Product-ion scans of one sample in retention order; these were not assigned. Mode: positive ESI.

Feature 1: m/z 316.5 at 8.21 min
111.2:77; 111.2:60; 113.2:56; 175.3:44; 193.3:51; 203.3:41; 221.3:100; 239.4:93; 249.4:42; 253.4:36; 257.4:26; 267.4:37; 281.4:52; 299.4:46; 316.5:62; 316.6:20

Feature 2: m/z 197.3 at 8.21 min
55.1:3; 57.1:39; 67.1:14; 69.1:3; 79.1:24; 85.1:22; 95.1:35; 95.2:12; 109.2:13; 113.2:100; 119.2:20; 123.2:27; 133.2:21; 137.2:43; 151.3:29; 165.3:22; 179.3:49; 197.3:20

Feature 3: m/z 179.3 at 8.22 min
55.1:16; 57.0:4; 57.1:34; 64.0:3; 67.1:18; 69.1:4; 79.1:29; 81.2:26; 91.1:30; 95.1:56; 105.2:35; 107.2:19; 109.1:4; 109.2:20; 115.1:6; 119.2:40; 123.2:18; 131.9:3; 133.2:47; 135.2:100; 141.0:3; 146.8:3; 146.8:6; 146.9:3; 151.3:48; 155.1:3; 156.8:3; 161.3:21; 179.3:78

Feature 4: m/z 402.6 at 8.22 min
97.1:45; 115.2:54; 126.2:55; 138.2:77; 161.2:52; 179.3:60; 217.3:61; 231.3:46; 249.4:65; 255.4:57; 277.4:72; 295.4:77; 309.4:100; 323.4:57; 327.5:66; 337.5:97; 355.5:90; 363.5:48; 369.5:82

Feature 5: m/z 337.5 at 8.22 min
73.1:100; 145.2:71; 171.3:19; 189.3:18; 203.3:20; 217.3:22; 217.3:22; 231.3:20; 231.4:19; 259.4:24; 277.4:18; 305.4:18; 319.5:27; 320.5:33; 337.5:22; 337.5:43

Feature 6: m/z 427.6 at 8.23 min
165.3:47; 273.4:37; 305.4:38; 315.4:36; 319.4:39; 333.5:67; 351.5:46; 361.5:61; 361.5:38; 365.5:57; 379.5:86; 393.5:100; 393.6:67; 410.6:36; 411.6:93; 411.6:40

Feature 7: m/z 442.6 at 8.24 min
317.4:46; 331.5:41; 335.4:49; 349.5:62; 349.5:43; 367.5:56; 377.5:68; 377.5:71; 381.5:46; 391.6:45; 395.5:100; 395.6:77; 409.6:89; 409.6:96; 427.6:76; 427.6:42

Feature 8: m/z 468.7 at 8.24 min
341.5:34; 355.5:40; 359.5:41; 373.5:35; 373.5:40; 387.6:31; 391.6:39; 401.6:48; 405.6:38; 415.6:39; 419.5:43; 419.6:81; 433.6:39; 433.6:100; 433.7:33; 451.6:45; 451.6:95; 451.7:24; 468.7:25; 468.7:45; 468.8:26

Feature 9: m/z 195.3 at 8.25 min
67.1:11; 69.1:2; 69.1:6; 81.2:5; 85.1:11; 93.2:18; 95.2:6; 107.2:15; 109.2:16; 111.2:10; 114.1:4; 119.2:15; 121.2:54; 135.3:12; 137.2:100; 149.3:17; 177.3:24; 195.3:34

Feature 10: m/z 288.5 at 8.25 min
69.1:5; 91.1:7; 93.2:7; 101.1:4; 113.2:5; 121.2:9; 123.2:7; 125.2:7; 133.2:23; 147.3:8; 157.3:16; 175.3:46; 193.3:100; 203.3:22; 221.3:23; 239.4:43; 257.4:39; 271.4:19

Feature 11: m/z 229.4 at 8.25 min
55.1:6; 67.1:13; 81.2:41; 91.1:18; 97.2:11; 105.2:21; 119.2:23; 121.2:17; 123.2:24; 133.2:11; 147.3:100; 157.3:23; 165.3:47; 175.3:26; 193.3:11; 211.3:24; 229.4:78

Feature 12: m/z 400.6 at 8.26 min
231.3:31; 245.4:33; 259.4:36; 273.4:45; 287.4:41; 291.4:49; 305.4:76; 319.5:32; 323.5:44; 333.5:63; 337.5:42; 347.5:32; 351.5:33; 351.5:75; 365.5:100; 383.6:70; 400.7:24

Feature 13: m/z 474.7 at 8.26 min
173.5:29; 347.5:35; 347.5:36; 365.5:28; 375.5:34; 379.5:42; 379.6:37; 389.5:32; 393.5:35; 407.5:44; 407.6:61; 421.6:38; 425.6:50; 425.6:45; 439.6:49; 439.6:63; 457.7:18; 474.8:100

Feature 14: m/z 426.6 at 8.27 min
165.3:68; 273.4:41; 301.4:38; 315.4:37; 319.4:44; 333.5:64; 351.5:51; 361.5:56; 361.5:47; 365.5:40; 375.6:37; 379.5:91; 393.5:100; 393.6:83; 411.6:95; 411.6:45

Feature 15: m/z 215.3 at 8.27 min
55.1:3; 67.1:8; 81.2:2; 91.1:25; 93.2:13; 95.2:21; 101.1:6; 105.2:3; 109.2:14; 119.2:100; 123.2:4; 137.2:79; 147.2:20; 155.3:3; 165.3:37; 183.3:4; 197.3:6; 201.3:31

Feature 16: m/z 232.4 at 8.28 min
67.1:5; 91.1:15; 93.2:10; 95.2:14; 101.1:7; 109.2:15; 119.2:100; 123.2:5; 137.2:91; 147.2:22; 155.3:4; 165.3:74; 183.3:22; 197.3:31; 201.3:74; 215.3:28; 232.4:15

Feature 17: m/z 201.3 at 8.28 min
55.1:7; 67.1:16; 79.1:3; 81.2:3; 91.1:35; 93.2:24; 95.2:41; 101.1:11; 105.2:4; 109.2:25; 119.2:100; 123.2:5; 137.2:86; 147.2:13; 155.3:5; 165.3:11; 183.3:9; 201.3:43

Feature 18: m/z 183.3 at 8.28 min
55.1:12; 55.1:7; 67.1:34; 69.1:4; 73.0:3; 79.1:8; 81.2:10; 85.1:3; 91.1:65; 93.2:36; 95.2:47; 101.1:3; 105.2:8; 109.2:7; 109.2:31; 114.1:13; 119.1:4; 119.2:100; 123.2:32; 132.1:7; 137.2:71; 142.1:4; 147.2:21; 155.1:5; 165.3:20; 183.3:17

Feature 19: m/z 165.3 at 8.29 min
55.1:4; 67.1:11; 79.1:6; 81.2:7; 91.1:59; 93.2:7; 95.2:5; 105.2:8; 109.2:3; 109.2:6; 117.2:5; 119.2:100; 123.2:3; 129.2:4; 137.2:55; 147.2:26; 165.3:23

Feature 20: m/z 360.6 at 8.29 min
149.2:72; 155.3:30; 160.3:28; 173.3:59; 181.3:33; 187.3:52; 205.3:25; 261.4:57; 265.4:29; 283.4:27; 293.4:25; 293.4:80; 301.4:27; 311.4:44; 325.5:32; 360.6:100

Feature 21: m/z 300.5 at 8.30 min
107.2:16; 113.2:15; 139.2:18; 163.2:13; 177.2:7; 177.3:35; 181.3:23; 205.3:31; 223.3:16; 223.4:51; 225.3:14; 237.4:26; 247.4:13; 265.4:51; 283.4:100; 300.5:13; 300.5:13

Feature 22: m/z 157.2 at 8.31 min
53.8:4; 55.1:4; 57.0:6; 64.8:5; 67.2:4; 67.7:5; 69.1:100; 69.1:5; 69.6:4; 72.0:3; 87.1:6; 97.2:16; 97.2:6; 99.9:4; 105.1:15; 111.1:4; 115.2:6; 128.2:4; 129.1:23; 129.2:7; 133.2:41; 140.4:4; 142.2:17; 157.2:5; 157.2:5; 157.3:19

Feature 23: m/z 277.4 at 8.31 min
105.1:8; 115.2:2; 129.1:11; 133.2:23; 139.1:5; 157.2:3; 157.2:100; 173.5:3; 203.3:3; 217.3:2; 217.3:4; 231.4:3; 245.4:2; 259.4:2; 277.4:3; 277.4:5

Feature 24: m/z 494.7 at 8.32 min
381.5:29; 385.5:28; 399.6:35; 413.6:33; 417.6:36; 427.6:51; 431.6:29; 441.6:36; 445.6:49; 459.7:89; 460.7:22; 463.6:31; 477.7:100; 478.7:27; 494.7:41; 494.9:66

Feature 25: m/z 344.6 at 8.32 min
214.4:6; 229.4:10; 230.4:1; 344.6:100

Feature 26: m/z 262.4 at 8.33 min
93.2:9; 107.2:3; 109.2:2; 111.2:2; 117.2:3; 119.2:3; 129.2:2; 135.2:30; 139.2:10; 153.2:25; 163.2:4; 167.3:2; 181.3:100; 199.3:16; 213.3:35

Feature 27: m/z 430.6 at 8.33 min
303.4:58; 317.5:45; 321.5:42; 331.4:43; 335.5:70; 345.5:41; 349.5:42; 353.5:37; 353.5:61; 363.5:85; 367.5:49; 377.5:43; 381.5:49; 381.5:94; 395.6:100; 413.6:83; 430.7:19

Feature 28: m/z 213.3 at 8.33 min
55.1:7; 67.1:9; 79.1:7; 93.2:25; 101.2:6; 107.2:10; 109.2:8; 111.2:8; 111.2:10; 117.2:11; 125.2:7; 135.2:64; 139.2:21; 153.2:87; 163.2:9; 181.3:100; 199.3:10

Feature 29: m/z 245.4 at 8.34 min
55.1:2; 67.1:5; 79.1:4; 91.1:3; 93.2:20; 107.2:6; 109.2:6; 111.2:4; 117.2:5; 119.2:4; 135.2:48; 139.2:17; 153.2:45; 163.2:7; 181.3:100; 199.3:13; 213.3:7

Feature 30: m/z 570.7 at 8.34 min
85.1:6; 103.1:90; 113.1:100; 114.1:6; 131.2:17; 163.2:20; 243.3:40; 244.3:6; 261.3:13; 293.4:14; 391.5:10; 397.6:4; 423.5:7; 425.6:4; 443.6:5; 443.6:4; 457.6:8; 457.7:4; 461.6:5; 471.6:6; 475.6:5; 475.7:7; 485.7:6; 489.7:4; 489.7:5; 499.7:5; 503.7:6; 503.7:11; 517.7:9; 521.7:5; 521.7:5; 535.7:9; 535.7:13; 535.8:8; 536.8:5; 570.9:5

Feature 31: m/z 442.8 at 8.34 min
115.2:8; 117.2:100; 173.5:7; 175.3:53; 233.4:27; 251.4:10; 287.4:8; 315.4:9; 329.5:8; 333.5:9; 347.5:11; 375.5:12; 393.5:8; 393.5:16; 407.6:13; 425.6:12; 425.7:67; 426.7:12; 442.7:4

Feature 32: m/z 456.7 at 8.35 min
329.5:31; 343.5:40; 347.5:32; 361.5:41; 361.5:57; 371.5:33; 379.5:32; 389.5:68; 393.6:31; 403.6:41; 407.5:55; 407.6:70; 421.6:50; 421.6:100; 439.6:47; 439.6:62; 456.7:14; 456.8:16

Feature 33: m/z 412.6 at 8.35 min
257.4:32; 271.4:26; 285.4:31; 289.4:27; 299.4:29; 303.4:35; 317.5:64; 331.5:30; 335.5:40; 345.5:57; 349.5:45; 363.5:80; 377.5:99; 377.6:28; 395.6:100; 412.6:31; 412.7:12

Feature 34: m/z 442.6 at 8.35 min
117.2:100; 175.3:55; 233.4:25; 251.4:11; 315.4:12; 329.5:12; 333.5:11; 347.5:20; 365.5:12; 375.5:20; 379.6:12; 393.5:28; 407.6:32; 425.6:10; 425.6:27; 425.7:73; 426.7:8; 442.6:11

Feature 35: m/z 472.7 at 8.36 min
317.5:32; 327.4:31; 345.5:44; 359.5:42; 363.5:39; 377.5:63; 387.5:33; 391.5:33; 391.6:33; 395.6:31; 405.6:80; 409.6:31; 419.6:39; 423.6:82; 437.6:100; 437.7:37; 455.6:60; 472.8:19

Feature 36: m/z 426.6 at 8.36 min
215.3:94; 331.4:31; 331.5:54; 345.5:35; 349.5:33; 349.5:37; 359.5:58; 363.5:33; 373.5:32; 377.5:41; 377.5:73; 391.5:33; 391.6:100; 409.6:48; 409.6:85; 426.6:31; 426.7:17; 426.7:82

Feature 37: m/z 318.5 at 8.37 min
135.2:7; 173.5:25; 191.3:31; 199.3:21; 205.3:20; 209.3:23; 213.3:31; 223.4:35; 233.3:41; 241.4:37; 251.4:68; 255.4:38; 259.4:22; 259.4:32; 265.4:100; 301.4:60; 318.6:36

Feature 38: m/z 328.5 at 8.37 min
138.3:12; 173.3:6; 177.2:3; 177.3:7; 191.3:10; 205.3:8; 215.3:7; 215.4:13; 219.3:9; 233.3:13; 251.4:10; 261.4:8; 265.4:9; 279.4:15; 293.4:15; 311.5:14; 328.6:100

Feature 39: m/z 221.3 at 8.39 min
57.0:13; 79.1:17; 91.0:7; 93.2:30; 95.2:21; 98.1:15; 107.2:34; 113.1:10; 114.1:100; 119.2:17; 121.2:25; 121.2:16; 135.2:37; 142.1:55; 149.2:18; 155.1:11; 156.1:11; 159.3:21; 160.1:17; 163.2:42; 163.3:25; 165.3:64; 177.3:39; 182.3:19; 205.3:26

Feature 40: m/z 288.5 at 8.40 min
85.1:3; 101.1:7; 107.2:4; 109.2:4; 111.2:8; 121.2:26; 123.2:4; 133.2:4; 137.2:7; 157.3:6; 175.3:18; 179.3:9; 185.3:4; 193.3:22; 203.3:25; 211.3:8; 221.3:22; 239.4:100

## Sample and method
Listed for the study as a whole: Synechococcus, environmental samples
Acquired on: Orbitrap ID-X
Method: Orbitrap ID-X, positive mode, MS2
Extract: PPL solid-phase extraction
Dataset: DOM Interlab-LCMS 2021 - lab13
